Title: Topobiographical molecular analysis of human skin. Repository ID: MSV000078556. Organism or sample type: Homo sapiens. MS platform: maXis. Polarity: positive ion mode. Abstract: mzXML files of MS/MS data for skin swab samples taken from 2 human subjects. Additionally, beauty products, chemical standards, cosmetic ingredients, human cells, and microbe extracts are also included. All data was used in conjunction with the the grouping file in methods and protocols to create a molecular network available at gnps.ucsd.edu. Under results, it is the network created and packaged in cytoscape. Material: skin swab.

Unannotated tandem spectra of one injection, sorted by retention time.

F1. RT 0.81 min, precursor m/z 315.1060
105.032 29
106.034 13
107.081 4
149.058 100
150.063 9
177.088 24
178.099 4
197.080 4
237.080 4
244.998 5
287.993 4
292.940 5
313.155 8

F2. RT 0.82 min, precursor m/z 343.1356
105.032 41
106.036 8
135.043 5
150.986 7
163.073 100
164.076 25
180.011 5
184.069 4
239.124 5
249.038 5
261.020 4
276.262 6
284.350 4
297.178 5
297.981 5
306.170 5
340.173 6
341.076 4

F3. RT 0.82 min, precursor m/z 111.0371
98.013 100
109.065 95

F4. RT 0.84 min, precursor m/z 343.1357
92.058 6
105.032 46
106.035 16
131.053 5
138.983 6
163.074 100
164.075 22
183.100 6
192.979 6
204.930 5
296.069 6
311.214 5
322.107 7
341.233 6
341.259 6

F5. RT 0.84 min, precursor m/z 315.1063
105.033 31
106.035 5
124.048 5
126.896 5
137.126 5
149.058 100
150.063 6
159.100 4
167.070 4
177.089 14
203.061 4
263.189 6
273.063 5
276.976 5
277.039 5
281.181 6
297.147 4
313.158 12

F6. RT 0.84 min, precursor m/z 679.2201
337.102 68
338.107 14
339.104 3
365.132 100
365.714 4
366.052 3
366.138 34
367.130 6
400.104 4
413.048 4
421.103 5
426.075 4
433.060 6
454.540 4
495.275 4
606.047 4
622.261 4
643.160 5

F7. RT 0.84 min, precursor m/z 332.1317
105.031 23
109.024 3
112.038 3
118.923 3
122.035 3
136.926 3
149.023 4
149.058 100
150.061 15
151.096 3
214.913 3
215.018 3
230.149 3
235.080 3
257.119 3
277.214 4
296.168 3
305.117 3

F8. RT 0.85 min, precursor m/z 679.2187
150.069 2
258.149 2
265.037 2
270.925 2
303.306 2
319.187 2
337.101 59
338.106 16
339.103 3
362.034 2
365.134 100
365.208 2
366.137 29
367.136 6
396.948 2
453.274 3
454.074 3
457.032 2
524.516 3
621.344 2
651.557 2

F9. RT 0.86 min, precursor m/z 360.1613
105.031 34
106.036 5
123.043 3
163.073 100
164.077 13
165.077 2
215.024 3
221.110 2
250.082 3
256.061 2
259.951 2
328.176 3
335.208 3
340.657 3

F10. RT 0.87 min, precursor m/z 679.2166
105.033 4
310.110 5
337.102 73
337.198 4
338.103 8
343.155 4
365.133 100
366.137 27
367.135 4
380.021 4
397.023 4
527.334 4
551.025 5

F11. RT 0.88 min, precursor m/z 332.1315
93.045 5
105.032 25
106.035 7
109.094 4
123.038 3
137.056 3
149.058 100
150.061 27
151.098 3
155.046 4
171.095 3
175.062 4
197.018 3
217.084 3
259.201 4

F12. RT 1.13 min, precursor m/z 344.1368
105.031 33
106.033 5
115.982 4
163.074 100
164.076 12
193.001 5
209.034 5
209.080 5
209.149 5
232.896 7
266.810 4
287.022 5
295.993 4
311.217 5

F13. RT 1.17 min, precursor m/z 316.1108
105.032 20
106.034 4
126.946 5
149.057 100
150.063 7
151.067 4
177.088 19
178.093 4
219.098 4
274.909 5
279.217 3
291.088 6
314.165 4

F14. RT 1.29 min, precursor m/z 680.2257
144.070 3
215.111 4
242.979 3
294.903 3
337.102 44
338.105 14
339.109 5
339.213 4
365.132 100
366.138 13
367.137 4
423.923 3
539.262 3
548.415 3
564.520 3

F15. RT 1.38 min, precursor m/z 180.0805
97.967 24
100.934 21
106.034 21
108.042 22
113.039 25
115.977 31
121.101 25
123.047 23
124.048 23
125.093 42
137.026 24
141.957 60
143.105 100
149.984 21
155.064 23
157.974 29
159.968 24
162.079 26
163.136 24
166.053 22
171.081 88
172.082 27
178.093 43

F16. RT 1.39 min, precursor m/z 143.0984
91.029 6
92.027 7
95.083 7
97.100 12
97.969 7
98.070 6
99.045 8
99.077 6
100.031 7
105.070 6
107.084 68
108.086 5
109.039 16
113.963 6
118.045 13
120.040 7
123.043 10
123.080 6
125.094 100
127.052 16
127.103 6
141.111 14

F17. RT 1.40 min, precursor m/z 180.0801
94.027 16
97.964 16
106.036 19
107.082 19
108.087 20
108.997 12
112.086 19
118.046 19
119.014 25
126.091 19
129.033 22
131.977 16
141.957 21
143.105 95
144.109 14
147.039 15
149.996 16
153.018 18
157.053 21
159.968 16
160.022 19
163.134 25
165.043 18
165.083 37
171.082 100
173.077 16
175.028 22
178.096 32

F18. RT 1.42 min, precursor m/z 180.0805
107.083 30
117.947 28
124.992 26
125.049 28
125.092 37
127.004 28
130.955 36
137.058 34
139.962 41
141.957 57
143.105 100
143.992 30
159.063 26
159.967 72
165.086 45
171.085 96

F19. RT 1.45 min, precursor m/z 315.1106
77.945 5
105.032 35
105.068 4
106.034 9
107.046 5
148.924 5
149.058 100
150.063 18
177.088 16
179.004 5
179.084 5
184.018 7
186.068 5
214.028 4
240.118 5
241.967 5
266.901 4
309.036 4
313.160 8

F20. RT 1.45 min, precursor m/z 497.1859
149.057 5
183.100 10
249.148 6
280.052 7
281.058 5
283.021 5
323.111 5
335.117 6
337.103 100
337.176 5
338.104 18
339.113 10
357.024 5
387.052 5
427.077 5
449.084 5
453.320 5
479.279 5

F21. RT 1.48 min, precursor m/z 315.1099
91.069 7
105.033 38
106.034 9
122.952 6
141.082 5
149.058 100
150.062 14
151.063 5
156.988 5
177.086 18
183.100 5
201.052 4
237.087 5
241.052 5
243.879 5
245.113 5
257.900 5
265.005 5
279.094 6
281.234 5
296.151 5
313.162 14

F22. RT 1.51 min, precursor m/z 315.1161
105.032 37
106.032 5
127.884 5
149.058 100
150.062 19
151.034 6
152.065 6
177.009 5
177.090 20
178.098 4
211.011 6
247.046 6
259.205 5
313.159 11
313.209 5
313.272 5

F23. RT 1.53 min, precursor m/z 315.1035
105.032 26
106.034 7
107.083 5
149.058 100
150.062 15
151.062 7
177.092 19
183.102 7
199.111 4
203.075 4
227.068 4
247.087 5
283.028 4
295.019 4
299.255 4
313.157 8

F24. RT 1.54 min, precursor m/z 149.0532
95.085 12
105.032 100
121.026 30
121.079 12
131.931 14
132.001 18

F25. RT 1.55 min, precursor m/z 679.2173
149.053 6
163.075 7
217.934 5
337.100 82
337.142 10
338.103 12
340.121 5
365.132 100
365.192 7
366.140 38
367.135 9
378.128 5
397.483 6
406.424 5
413.189 6
431.955 5
488.164 5
542.207 7
595.622 6
606.996 5
638.042 5
660.953 7

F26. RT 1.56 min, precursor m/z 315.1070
105.033 33
106.037 9
121.099 5
149.058 100
150.061 11
177.091 7
183.108 6
213.043 6
219.042 6
227.131 5
246.038 6
282.075 5
312.165 5
313.161 6
313.230 5

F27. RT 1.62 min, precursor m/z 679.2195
163.075 4
204.063 4
223.083 4
229.917 4
289.980 5
300.984 4
309.019 5
310.149 5
315.088 5
337.102 47
338.102 14
339.101 5
365.134 100
365.307 5
366.136 19
367.138 7
368.138 3
371.174 4
383.093 4
454.549 5
476.064 4
488.520 4
571.124 4
577.509 4
580.465 4
594.057 4

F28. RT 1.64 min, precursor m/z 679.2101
149.057 5
204.981 5
211.060 6
259.980 6
266.885 5
321.083 4
336.075 4
337.103 56
338.101 22
338.135 6
339.118 6
352.986 6
353.188 5
364.991 5
365.132 100
366.139 23
367.134 11
384.125 5
489.984 5
563.967 4
573.545 5

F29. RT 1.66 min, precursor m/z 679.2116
105.034 5
149.055 5
185.107 5
228.992 5
242.100 5
298.056 5
335.171 4
336.963 5
337.102 77
338.105 15
339.114 4
345.108 6
347.091 5
365.133 100
366.133 22
367.140 8
377.104 5
411.083 5
453.939 5
558.588 7

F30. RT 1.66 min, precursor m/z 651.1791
105.029 10
238.991 5
249.022 5
268.922 5
336.968 5
337.102 100
338.103 24
339.105 7
391.092 4
406.043 4
491.464 5
545.513 4
577.203 4
589.993 4

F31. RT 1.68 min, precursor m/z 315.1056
96.926 4
104.920 4
105.031 30
106.038 10
110.982 4
149.058 100
150.062 7
165.056 5
177.088 12
178.097 4
181.082 4
183.113 4
209.028 4
221.066 4
229.062 4
235.165 4
239.118 5
243.060 5
248.004 4
313.157 4

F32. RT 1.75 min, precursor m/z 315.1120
105.032 45
106.034 5
149.058 100
150.060 8
151.030 4
151.064 5
177.085 11
213.999 5
229.113 4
279.141 4
313.157 13

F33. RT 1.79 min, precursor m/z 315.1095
105.032 48
108.017 5
149.058 100
150.061 28
151.040 11
152.038 6
159.113 7
177.057 5
177.089 34
202.051 5
225.026 6
238.128 7
242.186 6
243.056 5
254.939 5
255.051 5
274.013 7
277.036 5
299.073 5
313.023 5
313.047 5
313.127 4
313.159 13

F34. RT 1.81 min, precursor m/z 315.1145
105.031 26
106.036 5
123.900 6
149.058 100
150.064 13
151.062 5
177.087 16
179.944 4
223.134 4
227.875 4
285.025 4
292.062 4
313.163 6

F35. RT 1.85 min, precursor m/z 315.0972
78.919 5
105.013 7
105.031 39
114.061 6
149.058 100
150.062 14
165.127 6
177.088 20
181.082 5
197.091 6
203.067 6
217.087 5
227.066 6
229.032 5
251.261 5
265.125 6
274.191 6
277.066 5
313.169 10
313.255 5

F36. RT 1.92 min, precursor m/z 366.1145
91.052 71
105.036 62
134.986 74
179.033 59
197.977 76
223.092 65
243.098 100
248.026 50
254.067 56
266.037 76
269.085 65
273.056 56
282.139 71
300.071 56
300.133 56
303.033 59
306.132 59
323.092 59
364.141 71
364.217 56

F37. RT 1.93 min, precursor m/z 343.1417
98.988 5
105.031 53
106.033 7
132.993 5
159.035 5
162.960 4
163.074 100
163.148 6
164.076 33
165.084 4
174.088 5
209.049 5
209.069 6
210.021 5
211.092 5
227.068 5
242.960 4
296.038 5
324.076 5
341.153 9
341.204 4

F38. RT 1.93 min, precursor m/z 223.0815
98.976 47
105.032 100
126.961 43
131.083 43
135.080 53
139.112 45
147.079 51
158.935 47
159.972 53
161.110 43
167.067 47
172.087 49
199.064 47
202.062 45
202.971 47
203.067 47
203.149 43
205.081 89
207.027 43
207.107 60
207.145 47
211.002 45
220.956 47

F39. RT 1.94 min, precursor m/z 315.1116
105.032 29
106.033 5
123.043 7
131.083 5
140.961 4
149.009 5
149.057 100
150.060 11
151.063 6
175.013 6
177.090 12
185.039 5
189.020 5
189.096 4
207.001 6
209.076 4
215.015 5
216.119 12
225.017 3
225.982 5
229.011 5
235.177 5
263.147 5
271.085 5
279.038 5
299.090 5
301.122 5
313.158 6

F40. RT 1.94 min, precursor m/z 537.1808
105.031 5
127.051 6
138.978 5
165.018 4
181.154 4
219.098 5
221.089 5
223.091 11
225.113 3
226.101 5
228.902 4
257.071 5
268.076 4
274.899 4
289.158 4
290.072 4
337.060 5
337.103 100
338.105 29
339.107 4
340.048 6
346.062 4
365.131 10
378.140 4
389.027 4
450.164 4
532.245 5
